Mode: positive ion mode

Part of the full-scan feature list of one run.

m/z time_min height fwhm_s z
566.893 17.65 6.5e1 11 -
650.651 17.65 5.2e1 13 1
498.905 17.66 6.6e1 7 -
590.557 17.66 5.4e1 20 -
469.933 17.66 5.2e1 6 -
226.956 17.66 1.9e2 13 -
430.921 17.66 1.3e2 10 -
590.570 17.66 5.2e1 5 -
265.969 17.67 7.6e1 15 -
606.598 17.68 6.6e1 4 -
564.542 17.68 5.4e1 5 -
648.643 17.69 6.4e1 3 -
646.626 17.69 5.8e1 4 -
592.579 17.69 5.7e1 11 -
610.631 17.69 5.1e1 5 -
676.664 17.72 4.9e1 10 -
634.623 17.72 6.7e1 6 -
632.614 17.72 5.9e1 9 -
624.642 17.72 5.5e1 7 -
582.599 17.72 5.3e1 13 -
578.562 17.74 7.1e1 11 -
622.620 17.74 6.3e1 6 -
648.651 17.74 5.8e1 5 -
662.655 17.74 4.9e1 4 -
568.584 17.75 5.7e1 7 -
688.660 17.76 4.9e1 6 -
620.605 17.77 5.4e1 4 -
564.551 17.78 5.6e1 6 -
144.985 17.80 3.5e2 16 1
103.960 17.80 1.2e2 10 -
490.819 17.81 9.2e2 2 1
494.814 17.81 3.9e2 2 -
486.829 17.81 2.7e2 3 -
451.794 17.81 1.8e2 3 -
487.823 17.81 1.0e2 4 -
484.830 17.81 5.3e1 2 -
149.957 17.82 3.5e2 3 -
151.955 17.82 2.1e2 2 -
115.969 17.82 1.1e2 3 -
190.985 17.82 1.1e2 2 -
102.510 17.82 9.6e1 2 -
445.805 17.82 8.9e1 4 -
138.980 17.82 6.6e1 5 -
419.809 17.82 6.0e1 2 -
375.803 17.82 5.8e1 3 -
117.965 17.82 5.2e1 3 -
194.982 17.82 4.9e1 2 -
223.991 17.83 1.6e2 4 -
271.892 17.83 8.7e1 2 -
165.990 17.83 5.1e1 7 -
243.891 17.83 1.3e2 4 -
303.890 17.84 1.3e2 5 -
201.012 17.84 1.2e2 15 -
142.965 17.84 6.9e1 3 -
165.987 17.84 6.3e1 3 -
241.888 17.88 4.8e2 6 1
282.915 17.88 1.1e2 4 -
239.895 17.88 7.4e1 5 -
254.918 17.88 7.1e1 4 -
274.869 17.88 6.4e1 4 -
172.961 17.88 1.5e2 3 -
131.934 17.88 1.2e2 4 -
158.964 17.92 2.9e2 18 -
185.992 17.93 5.3e1 4 -
453.789 17.94 5.6e1 8 -
182.988 17.94 2.9e2 13 1
169.982 17.94 5.2e1 10 -
171.999 17.94 5.0e1 11 -
130.970 17.95 1.8e2 18 -
128.955 17.95 1.6e2 16 -
110.020 17.96 2.3e2 17 -
139.968 17.96 9.4e1 10 -
114.971 17.96 6.6e1 18 -
111.979 17.97 1.0e2 10 -
258.891 17.98 1.9e2 24 -
159.972 17.98 7.7e1 21 -
142.966 17.99 8.8e1 35 -
147.972 17.99 6.6e1 12 -
185.987 17.99 5.5e1 9 -
154.996 17.99 2.2e2 11 -
408.795 17.99 8.1e1 9 -
259.892 18.01 5.7e1 5 -
141.958 18.02 7.4e2 50 -
113.963 18.02 6.1e2 29 -
139.970 18.02 9.6e1 9 -
363.796 18.03 7.6e1 12 -
259.898 18.07 5.0e1 8 -
185.986 18.08 5.1e1 12 -
201.013 18.09 5.6e1 7 1
246.868 18.10 1.9e2 13 -
287.896 18.10 1.4e2 16 -
111.975 18.11 8.2e1 10 -
408.793 18.12 6.0e1 10 -
143.965 18.20 5.1e1 33 -
139.971 18.24 7.6e1 3 -
155.003 18.42 5.3e1 4 -
139.969 18.49 4.9e1 30 -
118.946 18.72 5.0e1 26 -
158.965 18.91 5.5e1 14 -
118.946 19.00 5.1e1 33 -
